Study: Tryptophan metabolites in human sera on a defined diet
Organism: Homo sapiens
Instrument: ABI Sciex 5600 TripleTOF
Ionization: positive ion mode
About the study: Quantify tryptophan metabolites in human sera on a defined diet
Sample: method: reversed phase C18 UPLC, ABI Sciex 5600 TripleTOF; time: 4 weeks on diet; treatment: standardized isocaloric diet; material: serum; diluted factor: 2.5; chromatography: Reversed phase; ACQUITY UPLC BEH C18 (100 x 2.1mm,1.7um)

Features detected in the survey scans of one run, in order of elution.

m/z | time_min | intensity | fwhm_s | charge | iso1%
143.047 | 4.64 | 1.7e2 | 32 | - | -
125.072 | 4.64 | 1.6e2 | 28 | - | -
182.099 | 4.64 | 1.4e2 | 32 | - | -
104.017 | 4.64 | 1.4e2 | 18 | - | -
160.979 | 4.64 | 1.3e2 | 18 | - | -
236.194 | 4.64 | 1.2e2 | 21 | - | -
191.126 | 4.64 | 1.2e2 | 28 | - | -
99.957 | 4.64 | 1.1e2 | 55 | - | -
257.278 | 4.64 | 1.0e2 | 25 | - | -
116.938 | 4.64 | 9.1e1 | 18 | - | -
170.100 | 4.64 | 9.1e1 | 18 | - | -
133.041 | 4.64 | 8.0e1 | 44 | - | -
136.125 | 4.64 | 6.5e1 | 16 | - | -
153.106 | 4.68 | 6.9e2 | 7 | - | -
253.134 | 4.68 | 4.5e2 | 21 | - | -
195.122 | 4.68 | 4.5e2 | 21 | - | -
177.109 | 4.68 | 2.7e2 | 25 | - | -
107.094 | 4.68 | 1.2e2 | 44 | - | -
214.137 | 4.68 | 1.1e2 | 18 | - | -
280.206 | 4.72 | 2.2e2 | 9 | - | -
175.137 | 4.72 | 2.1e2 | 14 | - | -
193.105 | 4.72 | 1.5e2 | 18 | - | -
130.098 | 4.72 | 1.5e2 | 53 | - | -
209.140 | 4.72 | 1.4e2 | 21 | - | -
262.889 | 4.72 | 1.3e2 | 7 | - | -
309.288 | 4.72 | 1.3e2 | 9 | - | -
270.313 | 4.72 | 1.3e2 | 25 | - | -
212.905 | 4.72 | 1.2e2 | 23 | - | -
156.093 | 4.72 | 1.0e2 | 25 | - | -
131.964 | 4.72 | 9.9e1 | 44 | - | -
219.922 | 4.72 | 8.2e1 | 25 | - | -
144.973 | 4.72 | 6.4e1 | 23 | - | -
217.027 | 4.72 | 5.9e1 | 30 | - | -
146.072 | 4.72 | 5.8e1 | 18 | - | -
203.992 | 4.72 | 4.6e1 | 25 | - | -
97.073 | 4.76 | 8.5e1 | 14 | - | -
153.143 | 4.76 | 8.5e1 | 41 | - | -
113.070 | 4.76 | 5.9e1 | 30 | - | -
131.130 | 4.76 | 5.9e1 | 62 | - | -
258.131 | 4.79 | 3.5e2 | 12 | - | -
